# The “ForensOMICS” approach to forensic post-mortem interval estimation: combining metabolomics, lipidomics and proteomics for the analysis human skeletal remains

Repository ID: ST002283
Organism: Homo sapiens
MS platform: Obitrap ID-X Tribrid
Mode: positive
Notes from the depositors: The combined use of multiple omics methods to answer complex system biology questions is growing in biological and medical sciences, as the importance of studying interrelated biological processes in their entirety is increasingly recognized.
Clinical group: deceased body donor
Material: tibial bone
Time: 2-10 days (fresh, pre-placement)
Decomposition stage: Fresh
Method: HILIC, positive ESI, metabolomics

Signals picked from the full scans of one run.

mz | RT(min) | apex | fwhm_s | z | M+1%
790.5547 | 7.28 | 5.3e4 | 4 | - | -
746.5287 | 7.28 | 5.2e4 | 6 | - | -
640.7381 | 7.28 | 5.1e4 | 6 | - | -
346.1824 | 7.28 | 4.8e4 | 3 | - | -
842.5245 | 7.28 | 4.6e4 | 15 | - | -
297.2416 | 7.28 | 4.6e4 | 5 | - | -
464.6327 | 7.28 | 4.5e4 | 12 | - | -
312.1545 | 7.28 | 4.2e4 | 5 | - | -
452.3935 | 7.28 | 4.1e4 | 18 | - | -
261.1301 | 7.28 | 4.1e4 | 4 | - | -
697.4384 | 7.29 | 6.7e4 | 6 | - | -
141.9828 | 7.29 | 5.2e4 | 28 | - | -
150.0769 | 7.30 | 2.3e5 | 5 | - | -
330.1650 | 7.32 | 1.0e5 | 5 | - | -
220.0960 | 7.32 | 5.3e4 | 5 | - | -
629.4688 | 7.32 | 4.5e4 | 11 | - | -
117.1018 | 7.33 | 9.4e4 | 5 | - | -
572.2308 | 7.35 | 1.0e5 | 5 | - | -
595.3073 | 7.35 | 6.0e4 | 5 | - | -
665.9741 | 7.35 | 4.4e4 | 3 | - | -
644.4073 | 7.35 | 4.2e4 | 13 | - | -
141.0766 | 7.36 | 2.8e5 | 4 | - | -
173.1028 | 7.36 | 7.4e4 | 5 | - | -
708.5099 | 7.36 | 6.3e4 | 2 | - | -
508.9931 | 7.36 | 5.7e4 | 7 | - | -
661.3050 | 7.36 | 5.7e4 | 8 | - | -
718.0226 | 7.36 | 5.1e4 | 5 | - | -
313.1496 | 7.36 | 4.9e4 | 7 | - | -
880.6121 | 7.36 | 4.9e4 | 7 | - | -
773.6156 | 7.36 | 4.7e4 | 14 | - | -
960.5934 | 7.36 | 4.7e4 | 8 | - | -
199.1435 | 7.36 | 4.6e4 | 4 | - | -
666.0848 | 7.36 | 4.4e4 | 6 | - | -
443.2242 | 7.36 | 4.4e4 | 7 | - | -
607.4558 | 7.36 | 4.1e4 | 5 | 2 | 74
329.1486 | 7.39 | 3.0e5 | 5 | 1 | 19
115.0862 | 7.39 | 1.3e5 | 5 | - | -
112.0865 | 7.41 | 8.1e4 | 4 | - | -
680.6485 | 7.41 | 4.2e4 | 10 | - | -
136.0865 | 7.42 | 1.5e5 | 4 | - | -
675.9793 | 7.42 | 6.1e4 | 3 | - | -
680.7599 | 7.42 | 5.4e4 | 4 | - | -
615.3441 | 7.42 | 4.2e4 | 5 | - | -
534.3862 | 7.42 | 4.2e4 | 5 | - | -
129.1018 | 7.43 | 2.7e5 | 6 | 1 | 7
476.2131 | 7.43 | 6.9e4 | 3 | - | -
570.2865 | 7.44 | 4.8e4 | 6 | - | -
229.1652 | 7.44 | 4.5e4 | 4 | - | -
387.2599 | 7.45 | 5.0e4 | 5 | - | -
385.2443 | 7.46 | 6.8e4 | 3 | - | -
524.3728 | 7.48 | 4.3e4 | 15 | - | -
582.2898 | 7.49 | 4.8e4 | 4 | - | -
585.4426 | 7.49 | 4.6e4 | 5 | - | -
123.0548 | 7.50 | 1.8e5 | 5 | - | -
741.4638 | 7.50 | 5.1e4 | 8 | - | -
844.0826 | 7.50 | 4.3e4 | 23 | - | -
200.1387 | 7.52 | 1.1e5 | 4 | - | -
215.1383 | 7.53 | 2.6e5 | 5 | 1 | 12
173.4611 | 7.54 | 1.4e5 | 3 | - | -
274.1500 | 7.55 | 1.2e5 | 4 | - | -
907.5604 | 7.55 | 4.8e4 | 8 | - | -
680.8711 | 7.55 | 4.6e4 | 6 | - | -
735.2939 | 7.58 | 7.3e4 | 4 | 1 | 42
758.3693 | 7.58 | 4.4e4 | 4 | - | -
157.1079 | 7.60 | 4.5e4 | 5 | - | -
164.1276 | 7.61 | 2.6e5 | 5 | 1 | 8
140.0813 | 7.64 | 5.2e4 | 5 | - | -
771.0494 | 7.64 | 4.1e4 | 25 | - | -
145.1330 | 7.64 | 1.3e5 | 4 | - | -
703.3389 | 7.64 | 4.3e4 | 4 | - | -
636.4434 | 7.64 | 4.0e4 | 7 | - | -
115.0861 | 7.65 | 2.6e5 | 5 | - | -
152.0562 | 7.65 | 2.0e5 | 6 | - | -
173.4616 | 7.65 | 8.0e4 | 5 | - | -
125.9858 | 7.65 | 5.9e4 | 43 | - | -
284.1706 | 7.67 | 5.3e4 | 4 | - | -
185.1279 | 7.68 | 2.5e5 | 5 | 1 | 12
256.1760 | 7.69 | 1.5e5 | 4 | - | -
367.1610 | 7.69 | 1.0e5 | 5 | - | -
296.1233 | 7.69 | 4.3e4 | 5 | - | -
442.2401 | 7.69 | 4.1e4 | 5 | - | -
406.1692 | 7.70 | 2.1e5 | 5 | 1 | 16
335.1317 | 7.70 | 1.8e5 | 5 | 1 | 13
429.2449 | 7.70 | 1.5e5 | 5 | 1 | 21
371.2035 | 7.71 | 1.8e5 | 5 | 1 | 15
358.2078 | 7.71 | 1.6e5 | 5 | 1 | 20
595.3072 | 7.72 | 1.4e5 | 5 | 1 | 34
349.1826 | 7.72 | 4.7e4 | 20 | - | -
687.6382 | 7.72 | 4.0e4 | 10 | - | -
572.2312 | 7.73 | 2.4e5 | 5 | 1 | 27
594.2129 | 7.73 | 7.8e4 | 4 | - | -
603.1606 | 7.73 | 6.0e4 | 4 | - | -
210.1230 | 7.74 | 8.8e4 | 4 | - | -
297.1911 | 7.76 | 1.5e5 | 5 | 1 | 17
673.4946 | 7.76 | 4.6e4 | 7 | 2 | 97
144.9816 | 7.78 | 1.9e5 | 15 | - | -
734.5196 | 7.78 | 1.2e5 | 3 | - | -
416.2847 | 7.78 | 1.0e5 | 19 | 1 | 24
180.1011 | 7.78 | 7.6e4 | 3 | - | -
609.3856 | 7.78 | 7.3e4 | 5 | - | -
721.5048 | 7.78 | 6.8e4 | 34 | - | -
328.1604 | 7.78 | 6.1e4 | 6 | - | -
444.2806 | 7.78 | 5.4e4 | 4 | - | -
437.2347 | 7.78 | 5.3e4 | 6 | - | -
466.4091 | 7.78 | 5.1e4 | 11 | - | -
570.4555 | 7.78 | 5.0e4 | 4 | - | -
696.0097 | 7.78 | 4.8e4 | 6 | - | -
651.4828 | 7.78 | 4.7e4 | 7 | - | -
877.6621 | 7.78 | 4.5e4 | 4 | - | -
226.9507 | 7.78 | 4.3e4 | 15 | - | -
629.9704 | 7.78 | 4.2e4 | 8 | - | -
718.0223 | 7.78 | 4.2e4 | 9 | - | -
607.7619 | 7.78 | 4.2e4 | 5 | - | -
370.2441 | 7.78 | 4.0e4 | 5 | - | -
118.0858 | 7.80 | 3.3e5 | 10 | - | -
131.1174 | 7.80 | 7.6e4 | 5 | - | -
479.3083 | 7.80 | 5.9e4 | 7 | - | -
735.0209 | 7.80 | 4.1e4 | 6 | - | -
306.8912 | 7.82 | 1.3e5 | 14 | - | -
638.6983 | 7.82 | 7.1e4 | 32 | - | -
173.4591 | 7.82 | 5.9e4 | 12 | - | -
141.9581 | 7.82 | 5.7e4 | 22 | - | -
430.2644 | 7.82 | 5.2e4 | 6 | - | -
865.5940 | 7.82 | 4.1e4 | 4 | - | -
538.3435 | 7.82 | 4.0e4 | 23 | - | -
288.1909 | 7.84 | 7.3e4 | 5 | - | -
611.3131 | 7.84 | 4.1e4 | 5 | - | -
220.1285 | 7.85 | 2.6e5 | 4 | - | -
526.3126 | 7.85 | 4.5e4 | 5 | - | -
383.1921 | 7.86 | 4.5e4 | 5 | - | -
230.1606 | 7.87 | 6.3e4 | 4 | - | -
345.1875 | 7.87 | 4.3e4 | 5 | - | -
240.1335 | 7.89 | 6.6e4 | 4 | - | -
313.1497 | 7.90 | 1.3e5 | 5 | 1 | 17
231.1826 | 7.90 | 7.0e4 | 4 | - | -
290.0014 | 7.90 | 5.4e4 | 2 | - | -
200.1386 | 7.90 | 4.7e4 | 3 | - | -
345.0019 | 7.90 | 4.3e4 | 8 | - | -
147.0759 | 7.93 | 6.7e4 | 4 | - | -
551.0601 | 7.93 | 8.9e4 | 5 | - | -
550.0616 | 7.93 | 6.5e4 | 5 | - | -
336.0522 | 7.94 | 2.6e5 | 6 | - | -
287.0431 | 7.94 | 2.6e5 | 5 | - | -
709.0708 | 7.94 | 2.1e5 | 6 | 1 | 13
446.0529 | 7.94 | 2.1e5 | 5 | - | -
444.0559 | 7.94 | 1.7e5 | 5 | 1 | 14
393.0501 | 7.94 | 1.7e5 | 5 | - | -
552.0586 | 7.94 | 1.5e5 | 5 | - | -
499.0559 | 7.94 | 1.3e5 | 5 | 1 | 11
177.0429 | 7.94 | 1.3e5 | 5 | - | -
179.0399 | 7.94 | 1.3e5 | 6 | - | -
497.0588 | 7.94 | 1.0e5 | 6 | - | -
389.0561 | 7.94 | 7.0e4 | 5 | - | -
871.0747 | 7.94 | 6.3e4 | 5 | - | -
605.0617 | 7.94 | 6.1e4 | 5 | 1 | 34
707.0738 | 7.94 | 4.5e4 | 6 | - | -
283.0491 | 7.95 | 2.6e5 | 6 | - | -
717.0589 | 7.95 | 2.3e5 | 5 | 1 | 6
342.0436 | 7.95 | 1.8e5 | 5 | - | -
391.0530 | 7.95 | 1.4e5 | 5 | - | -
554.0557 | 7.95 | 1.4e5 | 5 | 1 | 40
448.0499 | 7.95 | 1.4e5 | 5 | - | -
553.0571 | 7.95 | 1.2e5 | 5 | - | -
395.0469 | 7.95 | 8.9e4 | 5 | - | -
289.0402 | 7.95 | 8.9e4 | 5 | - | -
873.0717 | 7.95 | 7.1e4 | 5 | - | -
872.0736 | 7.95 | 6.4e4 | 5 | - | -
442.0587 | 7.95 | 6.2e4 | 6 | - | -
450.0469 | 7.95 | 5.5e4 | 4 | - | -
503.0501 | 7.95 | 4.5e4 | 6 | - | -
344.0407 | 7.95 | 4.4e4 | 5 | - | -
419.5513 | 7.95 | 4.1e4 | 4 | - | -
365.5498 | 7.95 | 4.0e4 | 4 | - | -
874.0704 | 7.96 | 8.6e4 | 5 | 1 | 67
339.0475 | 7.96 | 4.3e4 | 5 | - | -
577.7425 | 8.00 | 4.7e4 | 8 | - | -
343.0049 | 8.00 | 4.6e4 | 8 | - | -
141.9581 | 8.00 | 4.6e4 | 4 | - | -
174.9562 | 8.00 | 4.1e4 | 4 | - | -
399.1980 | 8.01 | 4.5e4 | 3 | - | -
189.0864 | 8.01 | 4.4e4 | 3 | - | -
159.1123 | 8.02 | 1.3e5 | 5 | - | -
123.0548 | 8.02 | 8.1e4 | 2 | - | -
731.4567 | 8.02 | 5.2e4 | 8 | - | -
328.2320 | 8.02 | 5.2e4 | 5 | - | -
145.0967 | 8.03 | 2.7e5 | 9 | - | -
132.1013 | 8.03 | 1.1e5 | 2 | - | -
748.5348 | 8.03 | 8.0e4 | 6 | - | -
139.9874 | 8.03 | 7.9e4 | 13 | - | -
372.2589 | 8.03 | 7.2e4 | 4 | - | -
478.9738 | 8.03 | 5.4e4 | 8 | 3 | 60
513.8874 | 8.03 | 5.2e4 | 5 | - | -
284.2059 | 8.03 | 5.2e4 | 3 | - | -
416.2849 | 8.03 | 5.2e4 | 4 | - | -
753.4699 | 8.03 | 4.8e4 | 6 | - | -
567.3601 | 8.03 | 4.7e4 | 4 | - | -
460.3109 | 8.03 | 4.5e4 | 4 | - | -
709.9453 | 8.03 | 4.5e4 | 6 | 2 | 50
240.1798 | 8.03 | 4.2e4 | 4 | - | -
797.4949 | 8.03 | 4.1e4 | 8 | - | -
596.3765 | 8.03 | 4.1e4 | 5 | - | -
140.0814 | 8.04 | 1.1e5 | 5 | - | -
184.9850 | 8.04 | 1.1e5 | 18 | - | -
775.4827 | 8.04 | 5.5e4 | 6 | - | -
799.5549 | 8.04 | 5.4e4 | 6 | - | -
607.4277 | 8.04 | 5.1e4 | 7 | - | -
186.9804 | 8.04 | 5.0e4 | 18 | - | -
129.1018 | 8.04 | 5.0e4 | 6 | - | -
508.6589 | 8.04 | 4.9e4 | 9 | - | -
140.9952 | 8.04 | 4.8e4 | 18 | - | -
621.8926 | 8.04 | 4.6e4 | 6 | - | -
708.5096 | 8.04 | 4.5e4 | 4 | - | -
401.2614 | 8.04 | 4.2e4 | 7 | 2 | 52
504.3368 | 8.04 | 4.0e4 | 3 | - | -
216.1700 | 8.05 | 6.5e4 | 4 | - | -
772.6122 | 8.06 | 4.4e4 | 7 | - | -
696.3658 | 8.06 | 4.0e4 | 5 | - | -
126.0545 | 8.07 | 2.4e5 | 11 | - | -
144.9817 | 8.07 | 1.6e5 | 17 | - | -
112.8953 | 8.07 | 1.5e5 | 5 | - | -
264.8437 | 8.07 | 1.0e5 | 3 | - | -
297.1316 | 8.07 | 5.5e4 | 2 | - | -
780.0096 | 8.07 | 4.5e4 | 12 | - | -
280.8176 | 8.09 | 1.0e5 | 7 | - | -
534.6989 | 8.09 | 6.8e4 | 6 | - | -
713.9702 | 8.09 | 5.0e4 | 13 | 2 | 99
802.5238 | 8.09 | 4.2e4 | 12 | - | -
409.1829 | 8.10 | 1.9e5 | 12 | - | -
313.8515 | 8.10 | 1.1e5 | 9 | - | -
746.4478 | 8.10 | 9.7e4 | 7 | 2 | 61
658.8976 | 8.10 | 8.0e4 | 5 | - | -
724.4353 | 8.10 | 7.9e4 | 8 | 1 | 48
528.7543 | 8.10 | 7.6e4 | 6 | - | -
358.8340 | 8.10 | 7.3e4 | 8 | - | -
702.9237 | 8.10 | 7.0e4 | 8 | 2 | 47
614.3696 | 8.10 | 6.8e4 | 8 | 2 | 51
282.8151 | 8.10 | 6.8e4 | 5 | - | -
768.4606 | 8.10 | 6.7e4 | 9 | 2 | 90
670.4463 | 8.10 | 6.0e4 | 9 | - | -
603.9052 | 8.10 | 5.8e4 | 11 | 2 | 90
757.9964 | 8.10 | 5.8e4 | 10 | 1 | 47
354.8159 | 8.10 | 5.8e4 | 7 | - | -
673.3386 | 8.10 | 5.7e4 | 9 | - | -
710.4186 | 8.10 | 5.4e4 | 9 | 2 | 51
636.8846 | 8.10 | 5.2e4 | 10 | 2 | 53
397.8133 | 8.10 | 4.9e4 | 7 | - | -
774.3986 | 8.10 | 4.4e4 | 4 | - | -
526.7559 | 8.11 | 1.9e5 | 7 | - | -
254.1603 | 8.11 | 1.7e5 | 4 | - | -
460.7674 | 8.11 | 1.4e5 | 5 | - | -
541.2607 | 8.11 | 1.3e5 | 10 | 1 | 30
208.0130 | 8.11 | 1.0e5 | 5 | - | -
878.5735 | 8.11 | 1.0e5 | 4 | - | -
778.6390 | 8.11 | 8.8e4 | 6 | - | -
628.6891 | 8.11 | 8.0e4 | 5 | - | -
532.7011 | 8.11 | 7.1e4 | 6 | - | -
629.3127 | 8.11 | 6.8e4 | 9 | - | -
862.5997 | 8.11 | 6.6e4 | 5 | - | -
625.9181 | 8.11 | 5.8e4 | 12 | 2 | 84
790.4738 | 8.11 | 5.8e4 | 9 | 2 | 89
647.9313 | 8.11 | 5.3e4 | 11 | - | -
812.4870 | 8.11 | 5.1e4 | 9 | 1 | 79
964.5338 | 8.11 | 5.0e4 | 4 | - | -
592.3569 | 8.11 | 4.9e4 | 9 | 2 | 70
688.4057 | 8.11 | 4.6e4 | 6 | 2 | 97
422.1431 | 8.11 | 4.6e4 | 5 | - | -
732.4323 | 8.11 | 4.6e4 | 8 | - | -
948.5594 | 8.11 | 4.5e4 | 4 | - | -
454.2124 | 8.11 | 4.5e4 | 9 | - | -
581.8921 | 8.11 | 4.4e4 | 11 | - | -
818.9270 | 8.11 | 4.2e4 | 5 | - | -
448.7404 | 8.11 | 4.1e4 | 5 | - | -
458.7692 | 8.12 | 3.0e5 | 5 | - | -
409.9202 | 8.12 | 1.5e5 | 5 | - | -
208.8834 | 8.12 | 1.4e5 | 6 | - | -
442.7951 | 8.12 | 1.1e5 | 7 | - | -
146.1049 | 8.12 | 9.5e4 | 5 | - | -
796.6111 | 8.12 | 9.3e4 | 4 | - | -
680.4088 | 8.12 | 8.4e4 | 8 | 2 | 97
124.9222 | 8.12 | 8.2e4 | 6 | - | -
190.9114 | 8.12 | 7.2e4 | 9 | - | -
880.5720 | 8.12 | 6.8e4 | 4 | - | -
661.8032 | 8.12 | 6.4e4 | 5 | - | -
262.1866 | 8.12 | 5.4e4 | 4 | - | -
384.1875 | 8.12 | 4.8e4 | 6 | - | -
655.9288 | 8.12 | 4.6e4 | 9 | 2 | 66
183.0525 | 8.12 | 4.0e4 | 8 | - | -
626.6908 | 8.13 | 1.3e5 | 5 | - | -
710.6520 | 8.13 | 1.2e5 | 5 | - | -
794.6130 | 8.13 | 1.0e5 | 5 | - | -
577.8417 | 8.13 | 6.2e4 | 5 | 1 | 46
393.9462 | 8.13 | 5.6e4 | 7 | - | -
374.8083 | 8.13 | 5.5e4 | 6 | - | -
276.8706 | 8.13 | 5.1e4 | 9 | - | -
946.5608 | 8.13 | 5.0e4 | 4 | - | -
546.7267 | 8.13 | 4.9e4 | 5 | - | -
178.0857 | 8.14 | 1.6e5 | 5 | - | -
610.7169 | 8.14 | 9.8e4 | 6 | - | -
694.6782 | 8.14 | 9.3e4 | 6 | - | -
712.6504 | 8.14 | 8.1e4 | 5 | - | -
669.9445 | 8.14 | 7.8e4 | 9 | - | -
724.9367 | 8.14 | 6.2e4 | 9 | - | -
131.1175 | 8.14 | 6.2e4 | 5 | - | -
864.5984 | 8.14 | 6.2e4 | 5 | - | -
962.5353 | 8.14 | 6.0e4 | 4 | - | -
780.6374 | 8.14 | 5.9e4 | 5 | - | -
612.7150 | 8.14 | 5.3e4 | 6 | - | -
696.6764 | 8.14 | 5.1e4 | 5 | - | -
114.0910 | 8.14 | 4.6e4 | 5 | - | -
149.0592 | 8.14 | 4.2e4 | 8 | - | -
274.8725 | 8.15 | 2.2e5 | 9 | - | -
758.4976 | 8.15 | 4.6e4 | 10 | - | -
444.7935 | 8.15 | 4.4e4 | 7 | - | -
648.4329 | 8.15 | 4.4e4 | 11 | 2 | 59
834.5001 | 8.15 | 4.2e4 | 10 | - | -
925.6193 | 8.15 | 4.1e4 | 9 | - | -
233.0778 | 8.16 | 8.3e4 | 9 | - | -
281.0080 | 8.17 | 1.0e5 | 4 | - | -
277.1040 | 8.17 | 7.7e4 | 10 | - | -
636.3828 | 8.17 | 6.8e4 | 8 | - | -
691.9573 | 8.17 | 5.9e4 | 10 | 2 | 79
268.1049 | 8.17 | 5.7e4 | 4 | - | -
205.0965 | 8.18 | 3.0e5 | 5 | 1 | 11
280.1049 | 8.18 | 2.0e5 | 4 | - | -
453.2089 | 8.18 | 1.9e5 | 12 | - | -
365.1569 | 8.18 | 1.8e5 | 11 | - | -
173.4613 | 8.18 | 1.8e5 | 3 | - | -
497.2349 | 8.18 | 1.7e5 | 11 | 1 | 26
585.2868 | 8.18 | 1.2e5 | 9 | - | -
321.1301 | 8.18 | 1.1e5 | 10 | - | -
702.4215 | 8.18 | 1.0e5 | 7 | - | -
658.3962 | 8.18 | 9.9e4 | 8 | - | -
735.9830 | 8.18 | 8.5e4 | 3 | 2 | 84
666.3929 | 8.18 | 8.0e4 | 8 | - | -
510.7820 | 8.18 | 6.8e4 | 8 | - | -
559.8790 | 8.18 | 5.6e4 | 9 | 2 | 49
410.1864 | 8.18 | 5.3e4 | 9 | - | -
270.8544 | 8.18 | 5.2e4 | 8 | - | -
534.0512 | 8.18 | 5.2e4 | 7 | - | -
633.9154 | 8.18 | 4.8e4 | 11 | - | -
681.4102 | 8.18 | 4.7e4 | 8 | - | -
622.3663 | 8.18 | 4.7e4 | 9 | - | -
730.3719 | 8.18 | 4.5e4 | 6 | - | -
717.3650 | 8.18 | 4.5e4 | 9 | - | -
677.9415 | 8.18 | 4.2e4 | 13 | - | -
644.3796 | 8.18 | 4.2e4 | 7 | - | -
812.9887 | 8.18 | 4.0e4 | 9 | - | -
835.0017 | 8.18 | 4.0e4 | 8 | - | -
242.1491 | 8.19 | 3.1e5 | 5 | 1 | 13
226.0234 | 8.19 | 6.7e4 | 11 | - | -
258.8985 | 8.20 | 6.0e4 | 4 | - | -
265.0341 | 8.20 | 4.1e4 | 5 | - | -
368.1691 | 8.22 | 5.7e4 | 5 | - | -
216.1700 | 8.22 | 4.5e4 | 5 | - | -
297.1314 | 8.22 | 4.3e4 | 3 | - | -
172.1439 | 8.23 | 1.2e5 | 4 | - | -
126.0545 | 8.24 | 2.2e5 | 5 | - | -
548.3917 | 8.24 | 7.0e4 | 17 | - | -
505.8900 | 8.24 | 6.6e4 | 7 | 2 | 37
242.9247 | 8.24 | 4.0e4 | 10 | - | -
203.1385 | 8.25 | 2.8e5 | 4 | 1 | 15
186.1119 | 8.25 | 2.7e5 | 4 | 1 | 11
571.4274 | 8.25 | 2.6e5 | 10 | - | -
549.4145 | 8.25 | 2.0e5 | 16 | 2 | 63
770.0466 | 8.25 | 1.6e5 | 13 | - | -
733.5164 | 8.25 | 1.2e5 | 16 | 2 | 85
410.2030 | 8.25 | 1.2e5 | 5 | 1 | 18
616.4568 | 8.25 | 1.1e5 | 15 | - | -
813.5710 | 8.25 | 1.1e5 | 13 | 1 | 64
481.2398 | 8.25 | 1.1e5 | 5 | 1 | 25
173.4609 | 8.25 | 1.0e5 | 3 | - | -
414.1980 | 8.25 | 9.0e4 | 3 | - | -
579.9266 | 8.25 | 8.3e4 | 13 | - | -
836.0858 | 8.25 | 8.1e4 | 5 | - | -
687.4305 | 8.25 | 7.7e4 | 28 | - | -
563.0676 | 8.25 | 7.6e4 | 3 | 3 | 78
300.2008 | 8.25 | 6.6e4 | 45 | - | -
792.5612 | 8.25 | 6.4e4 | 12 | - | -
172.0963 | 8.25 | 6.0e4 | 6 | - | -
753.9713 | 8.25 | 5.7e4 | 2 | - | -
577.3655 | 8.25 | 5.4e4 | 21 | 2 | 40
905.6938 | 8.25 | 4.3e4 | 22 | - | -
638.9716 | 8.25 | 4.1e4 | 5 | - | -
313.1975 | 8.28 | 9.0e4 | 5 | - | -
186.1231 | 8.31 | 3.0e5 | 4 | 1 | 16
681.9943 | 8.31 | 2.5e5 | 14 | - | -
344.2273 | 8.31 | 1.8e5 | 18 | - | -
571.9290 | 8.31 | 1.6e5 | 15 | - | -
791.5578 | 8.31 | 1.6e5 | 14 | - | -
712.0047 | 8.31 | 1.3e5 | 10 | - | -
608.3837 | 8.31 | 1.2e5 | 15 | - | -
689.9916 | 8.31 | 1.1e5 | 14 | - | -
527.9031 | 8.31 | 1.0e5 | 39 | - | -
513.3858 | 8.31 | 8.9e4 | 13 | - | -
114.0909 | 8.31 | 8.5e4 | 4 | - | -
621.3914 | 8.31 | 8.5e4 | 7 | - | -
552.3500 | 8.31 | 8.4e4 | 4 | 3 | 76
533.7160 | 8.31 | 7.6e4 | 3 | - | -
734.5194 | 8.31 | 6.2e4 | 6 | - | -
992.7425 | 8.31 | 5.1e4 | 12 | - | -
